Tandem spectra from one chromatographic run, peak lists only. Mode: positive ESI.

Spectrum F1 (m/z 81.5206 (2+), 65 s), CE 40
30-100%: 56.965 67.510 76.515. 5-30%: 53.039 60.958 69.507 78.512 85.520. 0-5%: 55.054 58.505 71.029 74.976 77.017 79.018 79.054 151.930.

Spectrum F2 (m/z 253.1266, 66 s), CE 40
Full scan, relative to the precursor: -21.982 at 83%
30-100%: 140.068. 5-30%: 50.515 52.405 74.097 94.161 192.057.

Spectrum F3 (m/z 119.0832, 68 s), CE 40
30-100%: 72.081. 5-30%: 55.055 73.084. 0-5%: 56.058.

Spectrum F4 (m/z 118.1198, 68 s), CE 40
30-100%: 72.081. 5-30%: 55.055. 0-5%: 57.058 73.084.

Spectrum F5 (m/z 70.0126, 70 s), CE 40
30-100%: 56.965 67.510. 5-30%: 58.505. 0-5%: 57.206 68.050.

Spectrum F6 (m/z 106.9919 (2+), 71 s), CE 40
30-100%: 56.965 146.997. 5-30%: 55.018 67.510 76.515 79.054 97.008 110.976 128.985 165.007. 0-5%: 60.045 60.958 73.510 74.975 85.520 88.023 88.953 92.012 97.991 100.991 116.002 119.002.

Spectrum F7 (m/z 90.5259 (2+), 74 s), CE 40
30-100%: 56.965 67.510 76.515. 5-30%: 58.505 79.018 85.521 88.023. 0-5%: 74.975 77.017 97.029.

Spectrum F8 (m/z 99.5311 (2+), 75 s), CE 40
30-100%: 56.965 67.510 76.515 87.004 88.023. 5-30%: 58.505 71.049 72.045 79.018 85.521 88.004 96.009 97.008 97.029 113.964 115.964 131.974. 0-5%: 55.018 60.045 83.013 86.018 108.958.

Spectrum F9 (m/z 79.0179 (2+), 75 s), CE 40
30-100%: 56.965 67.510 76.515. 5-30%: 85.521. 0-5%: 58.505 60.045 61.040 74.976 77.017 79.018 88.023 97.008.

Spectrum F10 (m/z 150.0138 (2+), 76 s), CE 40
30-100%: 90.903 99.003 122.019 150.014. 5-30%: 56.965 72.937 84.960 94.001 97.008 103.006 125.961 132.001. 0-5%: 70.065 71.929 78.997 89.940 92.077 102.970 107.951 108.914 141.005 167.952.

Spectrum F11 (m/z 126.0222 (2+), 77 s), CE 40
30-100%: 84.960 94.001 103.006. 5-30%: 56.965 76.515 97.008 99.003 102.970 105.509 112.012 114.514 123.520. 0-5%: 62.990 81.033 84.996 85.521 103.508 104.004 109.028 136.958 154.968 168.984.

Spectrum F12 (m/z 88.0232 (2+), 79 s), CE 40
30-100%: 56.965 67.510 76.515. 5-30%: 60.045 79.018 85.520 88.023. 0-5%: 58.505 70.065 71.013 71.049 74.975 77.013 86.018.

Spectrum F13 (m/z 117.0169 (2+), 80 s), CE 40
30-100%: 94.001 103.006. 5-30%: 70.065 72.081 84.996 98.060 105.509 112.012. 0-5%: 55.018 55.055 56.965 58.065 59.073 71.049 93.037 98.984 103.508 104.004 114.515 118.947 136.958 154.969.

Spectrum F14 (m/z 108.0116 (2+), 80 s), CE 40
30-100%: 94.001 103.006. 5-30%: 56.965 76.515 85.521 88.023 97.008 112.012 136.958 154.968. 0-5%: 62.990 67.510 71.929 79.018 79.054 84.996 90.903 95.998 105.003 118.947 125.961 172.979.

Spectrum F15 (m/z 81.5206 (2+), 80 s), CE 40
30-100%: 56.965 67.510 76.515. 5-30%: 53.039 58.505 60.958 69.507 78.512 85.521. 0-5%: 59.521 60.501 71.029 73.811 74.976 79.018 79.054.

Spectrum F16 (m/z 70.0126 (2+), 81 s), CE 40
30-100%: 56.965 67.510 76.515. 5-30%: 85.521. 0-5%: 58.505 67.299 105.590.

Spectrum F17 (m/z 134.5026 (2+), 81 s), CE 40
30-100%: 97.008 103.006. 5-30%: 56.965 70.942 71.049 78.997 88.039 88.952 94.001 97.202 106.963 112.011 125.002 132.000 141.005 261.323. 0-5%: 73.423 102.970 162.956 190.566.

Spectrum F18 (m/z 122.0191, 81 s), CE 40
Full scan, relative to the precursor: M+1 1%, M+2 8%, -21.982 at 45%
30-100%: 56.965 84.960 97.008 122.019. 5-30%: 61.040 78.997 88.023 99.003 102.970 103.006 105.003. 0-5%: 79.018 79.054 86.993 94.065 95.049 96.129 107.049 116.159 120.024.

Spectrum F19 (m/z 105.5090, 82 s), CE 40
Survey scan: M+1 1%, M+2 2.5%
30-100%: 94.001 103.006. 5-30%: 56.965 84.996. 0-5%: 62.990 86.993 94.999 104.004.

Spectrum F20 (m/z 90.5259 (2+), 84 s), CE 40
30-100%: 56.965 67.510 76.515. 5-30%: 58.505 79.018 85.521 88.023. 0-5%: 68.012 74.976 77.017 97.029.

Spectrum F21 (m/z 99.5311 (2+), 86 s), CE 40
30-100%: 56.965 67.510 76.515 88.023. 5-30%: 58.505 71.049 72.044 77.013 79.018 85.521 97.008 97.029. 0-5%: 55.018 60.045 69.033 70.012 74.975 77.017 78.997 86.018 94.526 116.995.

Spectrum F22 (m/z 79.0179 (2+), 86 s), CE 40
30-100%: 56.965 67.510 76.515. 5-30%: 58.505 85.521. 0-5%: 68.012 74.975 79.018 88.023 97.008.

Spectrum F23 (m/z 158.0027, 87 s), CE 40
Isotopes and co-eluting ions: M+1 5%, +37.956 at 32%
30-100%: 55.935 70.942 97.008 111.968 125.002 129.979. 5-30%: 54.947 67.055 72.937 78.997 88.952 90.948 106.992 116.966 125.961 128.951 135.956 146.961 153.956. 0-5%: 71.930 114.972 135.946.

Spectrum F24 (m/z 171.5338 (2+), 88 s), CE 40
30-100%: 84.960 98.975 116.986 155.045. 5-30%: 55.055 56.965 68.050 72.045 84.044 89.071 102.970 112.039 120.981 124.016 133.021 134.996 148.977 160.026 169.031. 0-5%: 83.085 88.952 125.961.

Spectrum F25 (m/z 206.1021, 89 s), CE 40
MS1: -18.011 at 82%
30-100%: 56.965 72.937 82.065 83.049 84.960 90.948 100.076.

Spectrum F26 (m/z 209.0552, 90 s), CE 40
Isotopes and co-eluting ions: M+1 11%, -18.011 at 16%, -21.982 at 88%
30-100%: 56.965 67.277 81.242 84.960 125.035.

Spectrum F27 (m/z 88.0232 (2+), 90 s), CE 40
30-100%: 56.965 67.510 76.515. 5-30%: 58.505 79.018 85.521 88.023. 0-5%: 60.045 70.065 71.049 74.976 77.013 86.018.

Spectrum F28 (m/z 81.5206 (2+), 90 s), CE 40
30-100%: 56.965 67.510 76.515. 5-30%: 58.505 60.958 78.512 85.520. 0-5%: 50.516 53.039 69.507 71.029 74.975 79.018 79.054 130.328.

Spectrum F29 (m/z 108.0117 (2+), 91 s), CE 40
30-100%: 56.965 76.515 94.001 97.007 103.006. 5-30%: 60.045 67.510 71.929 79.018 79.054 85.520 88.023 105.003 112.011 125.961. 0-5%: 62.990 72.937 80.049 90.903 90.948 94.503 154.968.

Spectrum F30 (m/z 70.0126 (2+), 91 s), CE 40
30-100%: 56.965 67.510 76.515. 5-30%: 85.521. 0-5%: 58.505 65.754.

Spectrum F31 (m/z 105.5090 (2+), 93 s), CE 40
30-100%: 94.001 103.006. 5-30%: 56.965 86.993 112.012 123.014 154.968. 0-5%: 60.045 68.982 76.515 83.007 84.959 84.996 86.967 91.010 97.008 103.507 104.004 105.509 114.514 136.958 172.978.

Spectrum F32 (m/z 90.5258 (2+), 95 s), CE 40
30-100%: 56.965 67.510 76.515. 5-30%: 58.505 79.018 85.520 88.023. 0-5%: 56.002 74.975 97.028.

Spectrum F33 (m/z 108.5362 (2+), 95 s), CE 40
30-100%: 56.965 76.515 79.018 85.521 88.023 94.001 103.006. 5-30%: 53.039 60.045 67.054 67.510 69.083 71.929 72.937 80.050 81.034 81.070 90.903 90.948 97.008 125.961 154.968.

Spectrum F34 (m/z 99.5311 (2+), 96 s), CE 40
30-100%: 56.965 67.510 76.515 88.023. 5-30%: 58.505 71.049 72.045 79.018 85.521 97.008. 0-5%: 55.018 57.034 60.045 71.060 74.976 77.013 78.997 83.013 86.018 97.029.

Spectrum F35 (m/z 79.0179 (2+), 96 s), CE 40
30-100%: 56.965 67.510 76.515. 5-30%: 58.505 85.520. 0-5%: 68.012 74.976 77.017 79.018 88.023 97.008.

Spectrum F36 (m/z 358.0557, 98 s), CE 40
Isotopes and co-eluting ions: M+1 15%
30-100%: 84.960 92.872 112.050 198.018 239.984 244.025.

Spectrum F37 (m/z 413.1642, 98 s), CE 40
30-100%: 125.291 140.068 331.952.

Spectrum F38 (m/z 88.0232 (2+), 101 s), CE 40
30-100%: 56.965 67.510 76.515. 5-30%: 58.505 79.018 85.521 88.023. 0-5%: 60.045 68.012 70.065 74.976 77.013 77.017 86.018.

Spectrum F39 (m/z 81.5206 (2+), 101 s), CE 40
30-100%: 56.965 67.510 76.515. 5-30%: 53.039 60.958 69.507 78.512 85.520. 0-5%: 58.505 71.029 74.975 77.017 79.018 79.054 87.517 88.023 97.007 99.916 117.496 132.555.

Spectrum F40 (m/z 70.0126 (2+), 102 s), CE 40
30-100%: 56.965 67.510 76.515. 5-30%: 85.521. 0-5%: 51.612 55.392 57.715 72.925 81.548 82.206 104.653 109.581 112.015 129.905 136.148.

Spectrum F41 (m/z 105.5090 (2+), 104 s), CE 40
30-100%: 94.001 103.006 123.014. 5-30%: 56.965 86.993 112.012 154.968. 0-5%: 52.580 60.045 64.574 67.510 72.013 76.515 83.007 84.960 85.521 87.044 91.010 97.008 124.014 138.256.

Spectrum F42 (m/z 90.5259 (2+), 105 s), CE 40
30-100%: 56.965 67.510 76.515. 5-30%: 58.505 79.018 85.521 88.023. 0-5%: 74.976 97.028.

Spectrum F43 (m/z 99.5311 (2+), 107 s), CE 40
30-100%: 56.965 67.510 76.515 88.023. 5-30%: 58.505 72.044 79.018 84.044 85.521 97.008. 0-5%: 55.018 58.065 60.045 71.049 74.975 77.013 78.997 82.029 86.018 88.515 97.029 97.520.

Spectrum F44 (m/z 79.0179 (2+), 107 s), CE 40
30-100%: 56.965 67.510 76.515. 5-30%: 58.505 85.521. 0-5%: 74.976 77.017 79.018 88.023 97.008.

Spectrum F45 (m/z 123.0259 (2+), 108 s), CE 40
30-100%: 56.965 79.018 80.050 84.044 88.023 97.008 97.520 105.003 111.518. 5-30%: 67.510 76.515 79.054 81.070 86.993 88.515 95.049 96.044 106.525 109.028. 0-5%: 98.022 99.003 102.513.

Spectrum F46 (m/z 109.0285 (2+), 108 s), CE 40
30-100%: 56.965 84.044 97.521. 5-30%: 67.054 67.510 76.515 79.018 81.034 85.520 88.023 88.515 97.008 103.006 106.526. 0-5%: 53.039 77.013 81.070 82.065 94.001 134.013 136.371 213.816.

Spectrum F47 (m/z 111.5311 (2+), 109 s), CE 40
30-100%: 56.965 84.044 97.520. 5-30%: 55.055 56.050 67.510 76.515 79.018 83.049 88.023 88.515 106.526. 0-5%: 55.018 60.958 67.054 68.050 74.976 77.013 85.520 94.029 98.022 115.978.

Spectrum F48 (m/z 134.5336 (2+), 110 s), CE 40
30-100%: 56.965 84.044 88.515 97.520. 5-30%: 88.953 97.008 100.023 106.526 109.029 111.518 125.002. 0-5%: 68.050 78.997 79.509 86.060 88.065 97.991 98.022 106.963 116.002 120.523 158.013.

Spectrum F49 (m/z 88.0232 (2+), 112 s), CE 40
30-100%: 56.965 67.510 76.515. 5-30%: 79.018 85.521 88.023. 0-5%: 58.505 60.045 70.065 71.049 74.976 77.013 86.018.

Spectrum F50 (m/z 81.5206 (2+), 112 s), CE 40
30-100%: 56.965 67.510 76.515. 5-30%: 60.958 69.507 78.512. 0-5%: 53.039 54.817 58.505 59.522 71.030 74.975 79.018 79.054 85.521 88.023 97.007 103.346 152.127.

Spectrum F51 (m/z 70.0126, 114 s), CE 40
30-100%: 56.965 67.510.

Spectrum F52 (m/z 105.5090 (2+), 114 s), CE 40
30-100%: 56.965 94.001 103.006 123.014. 5-30%: 68.982 76.515 86.993 91.010 112.012 124.015 136.958 154.969 161.765. 0-5%: 54.713 73.780 84.960 86.964 87.994 91.803 97.007 158.574 208.472.

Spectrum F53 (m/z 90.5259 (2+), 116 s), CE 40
30-100%: 56.965 67.510 76.515. 5-30%: 58.505 79.018 85.520 88.023. 0-5%: 74.975 97.029.

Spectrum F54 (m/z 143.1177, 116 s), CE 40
30-100%: 84.960. 5-30%: 56.965 84.081 102.970 120.981 143.118. 0-5%: 55.055 56.943 72.937 85.029 90.948 97.008 113.964 114.091 116.972 131.974 138.992.

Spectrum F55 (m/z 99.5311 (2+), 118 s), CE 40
30-100%: 56.965 67.510 76.515 88.023. 5-30%: 58.505 72.044 79.018 85.521 97.008 97.028. 0-5%: 53.039 55.018 60.045 68.012 70.013 71.049 77.013 77.017 78.997 86.018 88.525 187.660.

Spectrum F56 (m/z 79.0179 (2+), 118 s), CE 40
30-100%: 56.965 67.510 76.515. 5-30%: 58.505 85.521. 0-5%: 74.976 77.017 79.018 88.023 97.008.

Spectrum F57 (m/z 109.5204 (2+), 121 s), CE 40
30-100%: 56.965 82.065. 5-30%: 67.029 67.054 76.515 89.007 90.903 98.012 115.007 133.017. 0-5%: 67.018 72.937 74.976 81.034 84.015 85.520 90.943 97.008 105.003 107.018 122.355 151.028.

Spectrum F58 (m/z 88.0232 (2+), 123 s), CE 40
30-100%: 56.965 67.510 76.515. 5-30%: 79.018 85.521 88.023. 0-5%: 58.505 60.045 70.065 74.975 77.013 77.017 86.018 97.029.

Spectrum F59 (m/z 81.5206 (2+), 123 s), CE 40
30-100%: 56.965 67.510 76.515. 5-30%: 60.958 69.506 78.512 85.520. 0-5%: 53.039 56.002 58.505 74.740 74.975 79.054 88.023 90.236 97.008 119.931 143.490.

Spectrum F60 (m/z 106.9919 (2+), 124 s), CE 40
30-100%: 97.008. 5-30%: 56.965 60.958 78.997 79.054 88.953 103.007 125.012. 0-5%: 52.335 64.902 77.749 82.957 83.523 88.805 90.949 124.975 125.961 138.706 194.425.

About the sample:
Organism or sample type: Canis lupus familiaris
MS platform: Thermo Q Exactive Orbitrap
Sample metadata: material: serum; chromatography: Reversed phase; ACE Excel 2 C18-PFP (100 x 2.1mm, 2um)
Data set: Canine Diabetes - Preliminary Evaluation of Testing Methods
